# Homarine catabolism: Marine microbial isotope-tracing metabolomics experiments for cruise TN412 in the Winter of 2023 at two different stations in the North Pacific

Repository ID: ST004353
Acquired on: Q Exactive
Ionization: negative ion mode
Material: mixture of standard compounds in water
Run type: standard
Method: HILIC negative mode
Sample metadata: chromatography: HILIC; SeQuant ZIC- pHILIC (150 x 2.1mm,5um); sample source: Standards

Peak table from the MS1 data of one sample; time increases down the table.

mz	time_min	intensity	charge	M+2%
114.933	15.84	5.0e4	-	-
221.445	15.84	3.8e4	-	-
61.017	15.87	1.9e5	-	-
95.024	15.87	8.6e4	-	-
220.938	15.87	8.0e4	-	-
74.024	15.87	5.2e4	-	-
254.924	15.87	3.9e4	-	-
105.045	15.89	2.0e5	-	-
145.051	15.89	2.0e5	-	-
134.035	15.89	1.7e5	-	-
148.051	15.89	1.7e5	-	-
136.051	15.89	1.5e5	-	-
122.035	15.89	1.5e5	-	-
163.062	15.89	1.3e5	-	-
118.040	15.89	1.3e5	-	-
103.039	15.89	1.2e5	-	-
147.067	15.89	9.6e4	-	-
123.055	15.89	9.5e4	-	-
121.040	15.89	8.8e4	-	-
177.078	15.89	8.2e4	-	-
162.067	15.89	7.5e4	-	-
189.078	15.89	6.6e4	-	-
160.051	15.89	6.5e4	-	-
97.040	15.89	6.1e4	-	-
158.963	15.89	5.2e4	-	-
221.943	15.89	4.0e4	-	-
226.903	15.89	2.5e4	-	-
214.080	15.90	1.3e5	-	-
61.027	15.90	7.9e4	-	-
243.434	15.90	4.4e4	-	-
123.967	15.90	2.7e4	-	-
100.039	15.90	2.7e4	-	-
61.002	15.92	1.3e5	-	-
230.967	15.92	3.9e4	-	-
243.933	15.92	3.3e4	-	-
157.011	15.94	3.7e4	-	-
192.976	15.94	3.4e4	-	-
256.236	15.94	3.1e4	-	-
120.056	15.95	1.8e5	-	-
123.055	15.95	1.3e5	-	-
163.062	15.95	1.3e5	-	-
131.035	15.95	1.2e5	-	-
171.067	15.95	1.2e5	-	-
133.051	15.95	1.1e5	-	-
149.046	15.95	6.2e4	-	-
212.989	15.98	6.1e4	-	-
237.124	15.98	3.4e4	-	-
215.009	15.98	3.3e4	-	-
208.949	16.00	3.1e4	-	-
214.081	16.02	1.3e5	-	-
212.876	16.02	2.8e4	-	-
101.060	16.03	1.6e5	-	-
96.008	16.03	3.9e4	-	-
61.036	16.08	7.8e4	-	-
129.055	16.08	4.4e4	-	-
337.906	16.08	4.1e4	-	-
258.944	16.08	4.0e4	-	-
115.003	16.09	2.8e4	-	-
211.278	16.09	2.7e4	-	-
136.939	16.11	2.8e4	-	-
311.398	16.13	7.6e4	-	-
208.949	16.13	3.8e4	-	-
256.424	16.14	6.9e4	-	-
312.897	16.14	4.9e4	-	-
94.029	16.14	3.7e4	-	-
112.984	16.16	2.7e4	-	-
300.924	16.17	5.6e4	-	-
221.445	16.17	4.6e4	-	-
340.916	16.17	2.5e4	-	-
187.958	16.19	4.2e4	-	-
228.070	16.19	4.2e4	-	-
213.074	16.20	1.6e5	-	-
140.965	16.20	1.1e5	-	-
90.009	16.20	8.8e4	-	-
116.024	16.20	4.7e4	-	-
353.883	16.20	3.5e4	-	-
208.449	16.20	3.5e4	-	-
119.024	16.20	3.1e4	-	-
100.039	16.20	2.9e4	-	-
173.083	16.20	2.5e4	-	-
121.051	16.22	1.5e5	-	-
120.056	16.22	1.4e5	-	-
122.035	16.22	1.3e5	-	-
163.062	16.22	1.3e5	-	-
134.035	16.22	1.3e5	-	-
118.040	16.22	1.3e5	-	-
130.040	16.22	1.3e5	-	-
157.051	16.22	8.1e4	-	-
93.008	16.22	6.9e4	-	-
121.040	16.22	5.4e4	-	-
230.955	16.22	5.0e4	-	-
87.008	16.22	4.9e4	-	-
134.071	16.22	4.9e4	-	-
146.035	16.22	4.4e4	-	-
96.056	16.22	4.3e4	-	-
137.035	16.22	4.1e4	-	-
172.062	16.22	3.5e4	-	-
261.913	16.22	3.4e4	-	-
202.073	16.22	3.4e4	-	-
161.046	16.22	3.2e4	-	-
108.056	16.22	3.2e4	-	-
190.073	16.22	3.0e4	-	-
166.061	16.22	2.9e4	-	-
194.970	16.23	3.3e4	-	-
177.078	16.25	6.0e4	-	-
192.976	16.25	2.9e4	-	-
92.024	16.27	1.9e5	-	-
82.029	16.27	1.7e5	-	-
136.051	16.27	1.6e5	-	-
110.035	16.27	1.1e5	-	-
108.019	16.27	1.1e5	-	-
66.009	16.27	1.0e5	-	-
107.024	16.27	9.8e4	-	-
124.051	16.27	9.7e4	-	-
65.997	16.27	9.6e4	-	-
86.024	16.27	9.1e4	-	-
111.055	16.27	8.8e4	-	-
125.035	16.27	6.3e4	-	-
138.066	16.27	6.2e4	-	-
99.019	16.27	5.7e4	-	-
254.924	16.27	4.7e4	-	-
96.008	16.28	3.7e4	-	-
192.972	16.30	2.1e5	-	-
240.871	16.30	1.1e5	-	-
237.871	16.30	8.1e4	-	-
61.004	16.30	5.9e4	-	-
256.236	16.30	4.0e4	-	-
199.170	16.30	3.8e4	-	-
234.872	16.31	5.2e4	-	-
221.937	16.31	4.2e4	-	-
238.870	16.33	7.5e4	-	-
61.027	16.33	7.4e4	-	-
242.873	16.33	4.6e4	-	-
162.893	16.33	3.5e4	-	-
114.935	16.33	3.0e4	-	-
145.123	16.33	2.9e4	-	-
239.871	16.34	4.0e4	-	-
207.948	16.36	4.9e4	-	-
187.958	16.36	4.8e4	-	-
242.933	16.37	5.1e4	-	-
160.892	16.37	4.6e4	-	-
243.932	16.37	3.9e4	-	-
253.924	16.39	5.5e4	-	-
80.916	16.40	4.6e4	-	-
194.970	16.40	3.2e4	-	-
114.019	16.42	5.3e4	-	-
82.040	16.44	1.5e5	-	-
148.051	16.44	1.4e5	-	-
122.035	16.44	1.4e5	-	-
163.062	16.44	1.3e5	-	-
110.035	16.44	1.3e5	-	-
66.008	16.44	1.0e5	-	-
134.035	16.44	9.6e4	-	-
65.997	16.44	8.6e4	-	-
138.066	16.44	8.6e4	-	-
99.019	16.44	5.4e4	-	-
67.029	16.44	5.1e4	-	-
146.071	16.44	3.5e4	-	-
165.040	16.44	2.4e4	-	-
214.080	16.45	1.3e5	-	-
250.963	16.45	4.4e4	-	-
108.056	16.45	3.0e4	-	-
146.035	16.45	3.0e4	-	-
61.027	16.47	6.9e4	-	-
256.922	16.47	5.8e4	-	-
212.876	16.47	3.1e4	-	-
199.170	16.47	3.0e4	-	-
102.055	16.48	4.5e4	-	-
133.040	16.48	3.8e4	-	-
123.972	16.48	2.4e4	-	-
74.024	16.50	5.9e4	-	-
230.967	16.51	5.3e4	-	-
221.445	16.51	3.7e4	-	-
264.413	16.51	2.9e4	-	-
173.977	16.53	3.8e4	-	-
233.934	16.53	3.4e4	-	-
169.098	16.53	3.1e4	-	-
340.892	16.53	2.4e4	-	-
312.397	16.54	5.0e4	-	-
214.080	16.57	1.3e5	-	-
208.949	16.57	5.1e4	-	-
180.958	16.59	2.8e4	-	-
82.960	16.59	2.7e4	-	-
61.017	16.62	9.2e4	-	-
145.123	16.64	2.4e4	-	-
129.018	16.65	7.3e4	-	-
211.278	16.65	3.3e4	-	-
253.924	16.67	4.9e4	-	-
134.960	16.68	3.9e4	-	-
105.045	16.71	2.0e5	-	-
82.040	16.71	1.9e5	-	-
81.045	16.71	1.9e5	-	-
131.035	16.71	1.8e5	-	-
123.055	16.71	1.7e5	-	-
121.051	16.71	1.6e5	-	-
107.024	16.71	1.6e5	-	-
65.997	16.71	1.5e5	-	-
95.024	16.71	1.4e5	-	-
133.051	16.71	1.4e5	-	-
124.051	16.71	1.2e5	-	-
171.067	16.71	1.2e5	-	-
147.067	16.71	1.2e5	-	-
108.019	16.71	1.2e5	-	-
86.024	16.71	1.2e5	-	-
159.067	16.71	1.2e5	-	-
149.046	16.71	1.0e5	-	-
90.009	16.71	9.9e4	-	-
162.067	16.71	9.0e4	-	-
186.078	16.71	8.8e4	-	-
177.078	16.71	7.7e4	-	-
96.056	16.71	7.5e4	-	-
67.029	16.71	7.3e4	-	-
104.024	16.71	7.1e4	-	-
173.082	16.71	6.9e4	-	-
202.073	16.71	6.3e4	-	-
144.056	16.71	6.3e4	-	-
114.019	16.71	6.2e4	-	-
187.062	16.71	5.9e4	-	-
98.035	16.71	5.7e4	-	-
96.008	16.71	5.4e4	-	-
164.046	16.71	5.4e4	-	-
139.050	16.71	5.2e4	-	-
76.987	16.71	5.2e4	-	-
116.024	16.71	4.9e4	-	-
71.013	16.71	4.8e4	-	-
172.062	16.71	4.7e4	-	-
87.019	16.71	4.3e4	-	-
187.958	16.71	4.0e4	-	-
163.062	16.73	1.9e5	-	-
66.009	16.73	1.9e5	-	-
110.035	16.73	1.4e5	-	-
157.051	16.73	1.0e5	-	-
347.882	16.73	3.6e4	-	-
131.082	16.75	1.3e5	-	-
160.051	16.75	6.6e4	-	-
274.945	16.75	4.1e4	-	-
165.077	16.75	3.7e4	-	-
226.902	16.75	3.4e4	-	-
100.039	16.75	3.3e4	-	-
194.969	16.75	2.7e4	-	-
193.973	16.78	6.4e4	-	-
80.916	16.78	3.7e4	-	-
107.037	16.78	3.1e4	-	-
78.918	16.78	2.6e4	-	-
111.055	16.79	9.5e4	-	-
230.967	16.79	4.5e4	-	-
198.078	16.79	4.4e4	-	-
258.944	16.79	4.3e4	-	-
199.170	16.79	3.2e4	-	-
96.976	16.79	3.1e4	-	-
122.035	16.81	1.8e5	-	-
130.040	16.81	1.5e5	-	-
175.062	16.81	1.2e5	-	-
161.092	16.81	9.4e4	-	-
121.040	16.81	8.5e4	-	-
99.019	16.81	6.4e4	-	-
110.043	16.81	6.4e4	-	-
135.055	16.81	6.1e4	-	-
134.071	16.81	4.8e4	-	-
133.040	16.81	4.7e4	-	-
148.112	16.81	4.1e4	-	-
216.089	16.81	4.1e4	-	-
123.019	16.81	3.4e4	-	-
214.081	16.82	1.4e5	-	-
288.958	16.82	4.3e4	-	-
221.943	16.82	3.5e4	-	-
340.892	16.85	4.3e4	-	-
93.008	16.88	8.1e4	-	-
172.062	16.88	4.8e4	-	-
250.963	16.88	4.7e4	-	-
140.046	16.88	3.8e4	-	-
123.975	16.88	2.8e4	-	-
312.896	16.90	6.0e4	-	-
159.961	16.90	2.8e4	-	-
201.073	16.92	4.7e4	-	-
243.434	16.92	3.5e4	-	-
194.970	16.92	2.9e4	-	-
113.060	16.92	2.2e4	-	-
220.944	16.93	7.8e4	-	-
61.027	16.93	7.2e4	-	-
263.912	16.93	4.3e4	-	-
212.876	16.93	3.1e4	-	-
115.003	16.93	2.8e4	-	-
61.017	16.95	1.8e5	-	-
189.078	16.95	7.6e4	-	-
156.000	16.95	6.7e4	-	-
148.112	16.95	4.0e4	-	-
146.035	16.95	3.6e4	-	-
145.123	16.95	3.1e4	-	-
173.977	16.95	2.8e4	-	-
257.423	16.96	3.3e4	-	-
257.921	16.96	3.1e4	-	-
237.124	16.96	3.1e4	-	-
120.056	16.98	1.9e5	-	-
214.081	16.98	1.2e5	-	-
312.397	16.98	6.2e4	-	-
107.037	16.98	4.6e4	-	-
144.056	16.98	4.4e4	-	-
97.040	16.99	8.1e4	-	-
111.019	16.99	6.3e4	-	-
94.029	16.99	5.4e4	-	-
135.982	16.99	5.0e4	-	-
174.974	16.99	4.5e4	-	-
114.019	16.99	3.5e4	-	-
221.937	16.99	3.3e4	-	-
127.050	16.99	2.9e4	-	-
256.922	17.01	7.4e4	-	-
262.413	17.01	3.7e4	-	-
208.449	17.01	3.5e4	-	-
211.278	17.01	2.8e4	-	-
110.035	17.02	1.5e5	-	-
150.067	17.02	1.4e5	-	-
108.019	17.02	8.4e4	-	-
69.008	17.02	7.5e4	-	-
138.019	17.02	6.5e4	-	-
146.071	17.02	6.5e4	-	-
349.381	17.04	2.7e4	-	-
101.060	17.05	1.6e5	-	-
146.024	17.05	4.6e4	-	-
80.916	17.07	5.0e4	-	-
215.010	17.07	3.4e4	-	-
169.098	17.07	2.8e4	-	-
114.933	17.09	9.9e4	-	-
123.931	17.09	2.0e4	-	-
221.445	17.12	4.5e4	-	-
157.011	17.12	4.4e4	-	-
255.923	17.13	6.8e4	-	-
125.035	17.13	5.8e4	-	-
171.138	17.13	4.9e4	-	-
283.638	17.13	4.5e4	-	-
199.170	17.13	4.0e4	-	-
214.079	17.15	1.2e5	-	-
151.039	17.15	3.5e4	-	-
240.935	17.15	3.1e4	-	-
302.922	17.16	2.7e4	-	-
348.881	17.18	5.1e4	-	-
114.935	17.18	2.7e4	-	-
114.019	17.19	5.3e4	-	-
161.046	17.19	3.7e4	-	-
222.437	17.21	4.0e4	-	-
212.876	17.21	3.1e4	-	-
61.027	17.23	7.8e4	-	-
253.925	17.23	6.0e4	-	-
102.055	17.23	3.8e4	-	-
143.070	17.23	2.6e4	-	-
156.000	17.24	7.1e4	-	-
257.948	17.24	4.1e4	-	-
189.078	17.24	3.8e4	-	-
221.943	17.24	3.2e4	-	-
145.973	17.24	2.7e4	-	-
254.924	17.26	7.5e4	-	-
152.983	17.26	4.0e4	-	-
274.945	17.26	3.6e4	-	-
92.024	17.27	2.0e5	-	-
81.045	17.27	1.7e5	-	-
66.008	17.27	1.5e5	-	-
145.051	17.27	1.4e5	-	-
82.040	17.27	1.4e5	-	-
148.051	17.27	1.3e5	-	-
256.947	17.27	9.0e4	-	-
212.017	17.27	5.0e4	-	-
96.056	17.27	4.8e4	-	-
121.040	17.27	4.4e4	-	-
173.977	17.27	3.7e4	-	-
136.051	17.29	1.4e5	-	-
122.035	17.29	1.1e5	-	-
118.040	17.29	8.3e4	-	-
95.024	17.29	8.1e4	-	-
133.051	17.29	7.1e4	-	-
162.067	17.29	5.4e4	-	-
207.948	17.29	4.0e4	-	-
187.958	17.29	4.0e4	-	-
96.008	17.29	3.4e4	-	-
177.078	17.29	3.4e4	-	-
123.979	17.29	2.4e4	-	-
213.074	17.30	1.5e5	-	-
118.926	17.30	5.9e4	-	-
180.958	17.30	4.3e4	-	-
78.918	17.30	4.3e4	-	-
222.444	17.30	4.1e4	-	-
243.932	17.30	3.8e4	-	-
100.039	17.32	2.5e4	-	-
194.905	17.35	1.2e5	-	-
82.960	17.35	3.0e4	-	-
99.925	17.36	8.2e4	-	-
71.013	17.36	4.9e4	-	-
352.883	17.38	3.6e4	-	-
117.928	17.40	2.1e5	-	-
221.445	17.40	4.6e4	-	-
353.882	17.40	4.1e4	-	-
214.080	17.41	1.5e5	-	-
61.017	17.41	1.2e5	-	-
113.060	17.41	2.5e4	-	-
156.000	17.43	6.5e4	-	-
251.921	17.43	2.6e4	-	-
134.960	17.44	3.1e4	-	-
310.898	17.46	7.2e4	-	-
263.912	17.46	4.6e4	-	-
102.055	17.46	3.7e4	-	-
354.882	17.46	3.0e4	-	-
